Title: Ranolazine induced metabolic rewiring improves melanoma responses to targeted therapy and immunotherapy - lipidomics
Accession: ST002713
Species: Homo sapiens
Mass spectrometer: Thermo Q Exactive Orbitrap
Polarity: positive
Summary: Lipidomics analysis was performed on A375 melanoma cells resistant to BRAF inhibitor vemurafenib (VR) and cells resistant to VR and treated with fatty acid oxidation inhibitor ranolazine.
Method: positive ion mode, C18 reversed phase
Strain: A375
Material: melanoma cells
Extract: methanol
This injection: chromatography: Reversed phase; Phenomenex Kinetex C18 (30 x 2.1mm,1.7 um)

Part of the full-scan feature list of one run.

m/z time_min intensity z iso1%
137.046 0.37 1.1e5 - -
148.060 0.37 1.0e5 - -
459.213 0.39 2.3e5 - -
341.305 0.39 1.4e5 - -
230.964 0.39 1.2e5 - -
430.221 0.39 1.2e5 - -
175.119 0.39 1.0e5 - -
367.172 0.39 7.3e4 - -
208.982 0.42 7.5e4 - -
308.091 0.44 2.0e5 - -
413.267 0.44 6.2e4 - -
147.113 0.44 4.7e4 - -
358.165 0.44 4.5e4 - -
271.116 0.44 4.4e4 - -
399.191 0.46 1.7e5 - -
184.074 0.46 1.4e5 - -
295.152 0.46 9.0e4 - -
259.021 0.46 8.3e4 - -
426.988 0.46 7.4e4 - -
337.199 0.46 6.9e4 - -
625.238 0.46 4.8e4 - -
277.142 0.46 3.9e4 - -
341.157 0.46 3.4e4 - -
344.984 0.48 1.4e5 - -
261.110 0.48 1.2e5 - -
335.125 0.48 1.1e5 - -
215.125 0.48 1.1e5 - -
299.222 0.48 9.8e4 - -
247.004 0.48 8.4e4 - -
311.147 0.48 6.3e4 - -
140.068 0.48 5.5e4 - -
348.071 0.48 5.5e4 - -
394.142 0.48 5.5e4 - -
309.131 0.48 5.0e4 - -
379.112 0.48 5.0e4 - -
173.078 0.48 4.4e4 - -
337.163 0.48 4.4e4 - -
135.084 0.48 4.2e4 - -
425.136 0.48 4.0e4 - -
339.142 0.48 3.8e4 - -
365.137 0.48 3.8e4 - -
427.231 0.48 3.7e4 - -
383.205 0.48 3.3e4 - -
435.168 0.50 3.0e5 1 24
354.286 0.50 1.8e5 - -
377.115 0.50 1.6e5 - -
317.115 0.50 8.9e4 - -
239.089 0.50 8.5e4 - -
279.121 0.50 5.6e4 - -
228.984 0.50 5.2e4 - -
299.110 0.50 3.7e4 - -
289.163 0.50 3.5e4 - -
337.105 0.50 3.5e4 - -
128.107 0.52 2.2e5 - -
331.285 0.52 1.2e5 - -
195.147 0.52 4.5e4 - -
168.136 0.52 3.8e4 - -
467.262 0.52 3.2e4 - -
484.976 0.52 2.6e4 - -
170.094 0.54 3.6e4 - -
181.131 0.54 3.3e4 - -
365.194 0.54 2.6e4 - -
188.176 0.56 9.1e4 - -
158.165 0.56 6.7e4 - -
508.004 0.56 4.1e4 - -
473.265 0.56 3.4e4 - -
145.097 0.56 3.0e4 - -
190.050 0.56 2.8e4 - -
313.238 0.58 8.7e4 - -
179.036 0.58 2.1e4 - -
144.102 0.58 2.0e4 - -
132.143 0.58 2.0e4 - -
272.259 0.61 3.5e4 - -
156.139 0.61 2.6e4 - -
420.822 0.61 1.8e4 - -
501.131 0.63 5.2e4 - -
594.161 0.63 4.5e4 - -
225.109 0.63 3.0e4 - -
521.229 0.65 3.3e5 1 32
277.176 0.65 1.4e5 - -
480.202 0.65 6.5e4 - -
329.280 0.65 3.1e4 - -
249.908 0.65 3.1e4 - -
463.176 0.65 3.0e4 - -
146.118 0.65 2.4e4 - -
188.128 0.65 1.8e4 - -
489.827 0.65 1.7e4 - -
512.063 0.67 1.1e5 - -
514.059 0.67 4.1e4 - -
502.826 0.67 3.2e4 - -
383.063 0.67 2.2e4 - -
332.288 0.67 1.9e4 - -
200.023 0.67 1.7e4 - -
153.103 0.67 1.5e4 - -
318.301 0.69 7.2e4 - -
369.867 0.69 4.4e4 - -
494.073 0.69 3.3e4 - -
528.036 0.69 2.7e4 - -
391.849 0.69 1.6e4 - -
274.274 0.71 6.8e4 - -
227.223 0.71 5.0e4 - -
347.885 0.71 2.4e4 - -
180.139 0.71 1.6e4 - -
172.153 0.71 1.5e4 - -
199.999 0.74 4.0e4 - -
301.285 0.74 3.6e4 - -
240.233 0.74 2.4e4 - -
660.385 0.74 1.8e4 - -
642.376 0.76 7.4e4 1 44
698.256 0.76 4.1e4 - -
353.342 0.76 1.5e4 - -
224.063 0.78 2.9e4 - -
356.077 0.78 2.8e4 - -
610.185 0.78 1.8e4 - -
216.160 0.78 1.3e4 - -
223.064 0.80 2.0e5 - -
165.051 0.80 9.8e4 - -
225.043 0.80 3.5e4 - -
504.096 0.80 2.3e4 - -
225.061 0.82 1.8e4 - -
329.269 0.84 4.0e4 - -
186.149 0.84 2.7e4 - -
398.841 0.84 2.7e4 - -
150.092 0.84 1.8e4 - -
158.049 0.84 1.3e4 - -
221.118 0.86 7.8e4 - -
1032.369 0.86 3.7e4 - -
311.259 0.86 2.9e4 - -
200.997 0.86 2.2e4 - -
369.263 0.86 2.0e4 - -
265.253 0.86 1.6e4 - -
186.186 0.86 1.5e4 - -
270.251 0.86 1.4e4 - -
181.029 0.89 1.4e5 - -
294.207 0.89 7.2e4 - -
203.107 0.89 2.3e4 - -
385.222 0.89 1.6e4 - -
390.213 0.89 1.5e4 - -
230.139 0.89 1.4e4 - -
139.988 0.91 2.5e4 - -
207.175 0.91 1.4e4 - -
158.013 0.93 3.3e4 - -
272.186 0.93 1.6e4 - -
144.139 0.93 1.5e4 - -
304.300 0.95 1.1e5 1 25
199.002 0.95 5.1e4 - -
361.274 0.95 4.9e4 - -
251.186 0.95 2.5e4 - -
328.257 0.95 2.2e4 - -
142.035 0.95 2.0e4 - -
263.201 0.95 1.3e4 - -
464.208 0.97 2.0e5 1 30
341.139 0.97 1.1e5 - -
534.286 0.97 9.2e4 1 41
492.239 0.97 3.5e4 - -
469.163 0.97 3.1e4 - -
758.223 0.97 2.9e4 1 67
345.264 0.97 2.0e4 - -
213.160 0.97 2.0e4 - -
200.128 0.97 2.0e4 - -
452.323 0.97 1.5e4 - -
244.191 0.97 1.4e4 - -
235.097 0.99 3.3e4 - -
202.181 0.99 2.2e4 - -
334.886 0.99 1.8e4 - -
173.133 0.99 1.4e4 - -
704.516 1.02 5.7e4 - -
288.290 1.02 1.8e4 - -
223.206 1.02 1.5e4 - -
141.108 1.02 1.5e4 - -
140.002 1.04 9.9e4 - -
660.490 1.04 9.3e4 1 38
244.140 1.04 3.9e4 - -
363.253 1.04 1.8e4 - -
192.139 1.04 1.8e4 - -
515.334 1.04 1.7e4 - -
245.139 1.04 1.6e4 - -
351.217 1.04 1.4e4 - -
439.268 1.04 1.3e4 - -
616.464 1.06 1.4e5 - -
326.233 1.06 3.1e4 - -
202.093 1.06 1.8e4 - -
286.238 1.06 1.6e4 - -
572.438 1.08 1.5e5 - -
371.328 1.08 2.7e4 - -
161.066 1.08 1.8e4 - -
484.385 1.10 2.0e5 1 27
528.411 1.10 1.5e5 1 29
230.248 1.10 1.3e5 1 16
159.033 1.10 3.1e4 - -
215.128 1.10 2.6e4 - -
209.129 1.10 1.8e4 - -
136.022 1.10 1.6e4 - -
185.082 1.10 1.6e4 - -
217.196 1.10 1.6e4 - -
353.196 1.10 1.6e4 - -
153.055 1.10 1.5e4 - -
440.359 1.12 1.9e5 - -
200.060 1.12 1.5e5 - -
468.310 1.12 5.7e4 - -
176.140 1.12 3.3e4 - -
358.222 1.12 2.0e4 - -
136.112 1.12 1.9e4 - -
281.212 1.12 1.6e4 - -
174.113 1.12 1.6e4 - -
272.150 1.12 1.6e4 - -
353.233 1.12 1.5e4 - -
205.195 1.12 1.4e4 - -
184.082 1.15 1.6e5 - -
396.333 1.15 1.0e5 - -
241.086 1.15 3.8e4 - -
158.154 1.15 2.9e4 - -
685.205 1.15 2.6e4 - -
177.044 1.15 2.4e4 - -
309.227 1.15 2.0e4 - -
252.160 1.15 1.7e4 - -
577.371 1.15 1.5e4 - -
152.107 1.17 2.7e4 - -
186.080 1.17 2.4e4 - -
299.222 1.17 2.1e4 - -
416.265 1.17 2.0e4 - -
246.170 1.17 1.8e4 - -
316.176 1.17 1.7e4 - -
335.280 1.19 5.6e4 - -
417.337 1.19 4.5e4 - -
341.269 1.19 2.2e4 - -
280.236 1.19 1.8e4 - -
327.217 1.19 1.7e4 - -
329.196 1.19 1.7e4 - -
332.288 1.19 1.6e4 - -
243.196 1.19 1.5e4 - -
345.185 1.21 1.1e5 1 28
399.251 1.21 7.6e4 - -
524.299 1.21 4.0e4 - -
452.313 1.21 3.7e4 - -
332.207 1.21 1.9e4 - -
436.255 1.21 1.4e4 - -
297.205 1.23 6.3e4 - -
257.212 1.23 6.0e4 - -
854.585 1.23 3.3e4 - -
327.009 1.23 3.0e4 - -
452.278 1.23 2.2e4 - -
335.221 1.23 1.9e4 - -
212.165 1.23 1.5e4 - -
494.325 1.26 1.1e5 1 36
810.559 1.26 5.6e4 - -
152.048 1.26 3.6e4 - -
149.060 1.26 2.9e4 - -
177.091 1.26 2.2e4 - -
175.149 1.26 1.7e4 - -
229.108 1.26 1.7e4 - -
383.206 1.26 1.6e4 - -
419.263 1.26 1.5e4 - -
327.254 1.28 1.3e5 - -
766.533 1.28 6.5e4 - -
722.506 1.28 6.4e4 - -
367.247 1.28 3.0e4 - -
158.118 1.28 2.9e4 - -
225.222 1.28 2.2e4 - -
169.134 1.28 1.8e4 - -
315.192 1.28 1.7e4 - -
544.341 1.30 9.2e4 - -
678.480 1.30 6.9e4 - -
132.144 1.30 2.2e4 - -
127.076 1.30 1.6e4 - -
634.454 1.32 7.6e4 - -
202.144 1.32 1.6e4 - -
526.294 1.34 1.1e5 1 36
590.427 1.34 7.3e4 - -
554.177 1.34 2.0e4 - -
270.251 1.34 1.9e4 - -
221.190 1.34 1.7e4 - -
502.294 1.36 3.0e5 - -
332.332 1.36 2.6e5 1 24
466.330 1.36 1.6e5 1 32
313.144 1.36 1.1e5 - -
546.401 1.36 7.4e4 - -
543.308 1.36 6.2e4 - -
604.387 1.36 4.5e4 - -
318.301 1.36 4.4e4 - -
479.320 1.36 2.3e4 - -
133.102 1.36 1.7e4 - -
373.295 1.39 3.2e5 1 25
390.322 1.39 2.4e5 1 23
395.278 1.39 2.3e5 1 26
431.349 1.39 2.3e5 1 22
357.301 1.39 2.0e5 1 21
339.290 1.39 1.4e5 1 23
645.413 1.39 9.9e4 1 49
265.253 1.39 9.1e4 - -
502.375 1.39 6.1e4 - -
397.294 1.39 5.5e4 - -
267.172 1.39 4.2e4 - -
253.253 1.39 2.9e4 - -
206.090 1.39 2.9e4 - -
247.242 1.39 2.7e4 - -
249.185 1.39 2.3e4 - -
217.196 1.39 2.2e4 - -
571.362 1.39 2.0e4 - -
191.143 1.39 2.0e4 - -
209.190 1.39 2.0e4 - -
353.233 1.39 1.9e4 - -
223.206 1.39 1.9e4 - -
353.196 1.39 1.9e4 - -
263.237 1.41 6.7e4 - -
203.113 1.41 6.1e4 - -
458.348 1.41 5.5e4 - -
688.522 1.41 4.4e4 - -
298.347 1.41 4.1e4 - -
235.206 1.41 4.0e4 - -
411.251 1.41 3.9e4 - -
508.341 1.41 3.5e4 - -
375.311 1.41 2.9e4 - -
230.176 1.41 2.8e4 - -
245.227 1.41 2.7e4 - -
277.216 1.41 2.5e4 - -
142.123 1.41 2.3e4 - -
321.279 1.41 2.2e4 - -
134.118 1.41 1.9e4 - -
164.107 1.41 1.8e4 - -
211.144 1.41 1.7e4 - -
444.297 1.41 1.7e4 - -
153.055 1.41 1.7e4 - -
528.309 1.43 9.6e4 - -
644.495 1.43 7.0e4 - -
403.233 1.43 5.0e4 - -
381.301 1.43 3.7e4 - -
314.147 1.43 2.2e4 - -
366.264 1.43 2.0e4 - -
175.148 1.43 2.0e4 - -
180.110 1.43 1.9e4 - -
282.280 1.45 2.0e5 - -
600.469 1.45 1.2e5 - -
300.290 1.45 1.1e5 - -
491.361 1.45 5.8e4 - -
236.165 1.45 2.0e4 - -
418.279 1.45 1.9e4 - -
173.133 1.45 1.9e4 - -
160.134 1.45 1.8e4 - -
556.442 1.47 1.6e5 1 31
599.316 1.47 1.1e5 1 39
239.201 1.47 3.1e4 - -
399.359 1.47 3.0e4 - -
572.381 1.47 2.2e4 - -
152.071 1.47 2.0e4 - -
526.315 1.49 3.9e5 1 27
583.325 1.49 3.0e5 1 33
315.175 1.49 2.9e5 1 33
512.417 1.49 2.6e5 1 27
284.332 1.49 2.4e5 1 20
601.336 1.49 1.6e5 - -
518.321 1.49 4.1e4 - -
342.309 1.49 3.3e4 - -
234.134 1.49 2.1e4 - -
210.113 1.49 2.0e4 - -
210.121 1.49 2.0e4 - -
385.222 1.49 1.8e4 - -
468.390 1.52 3.0e5 1 24
408.324 1.52 1.5e5 - -
424.364 1.54 2.9e5 1 22
454.294 1.54 1.7e5 - -
557.324 1.54 1.4e5 1 34
313.238 1.54 1.0e5 - -
407.337 1.54 5.9e4 - -
302.306 1.54 5.7e4 - -
193.159 1.54 1.8e4 - -
402.358 1.56 6.6e4 - -
258.280 1.56 5.8e4 - -
156.102 1.56 2.3e4 - -
299.222 1.58 1.8e5 - -
363.311 1.58 1.4e5 - -
380.338 1.58 1.1e5 - -
677.381 1.58 1.0e5 - -
326.379 1.58 9.6e4 - -
658.511 1.58 9.1e4 - -
702.537 1.58 4.6e4 - -
385.294 1.58 3.8e4 - -
199.170 1.58 3.7e4 - -
397.333 1.58 2.6e4 - -
460.292 1.58 2.5e4 - -
369.125 1.58 2.3e4 - -
210.149 1.58 2.2e4 - -
209.190 1.58 2.2e4 - -
434.340 1.60 3.9e5 1 27
480.310 1.60 3.2e5 1 35
480.346 1.60 2.5e5 1 30
285.207 1.60 2.4e5 - -
614.484 1.60 1.7e5 1 32
445.292 1.60 5.9e4 - -
319.285 1.60 4.9e4 - -
341.269 1.60 3.1e4 - -
573.376 1.60 2.8e4 - -
581.418 1.60 2.8e4 - -
308.186 1.60 2.7e4 - -
573.341 1.60 2.7e4 - -
327.217 1.60 2.7e4 - -
283.191 1.60 2.5e4 - -
234.149 1.60 2.3e4 - -
535.359 1.60 2.3e4 - -
312.298 1.60 2.2e4 - -
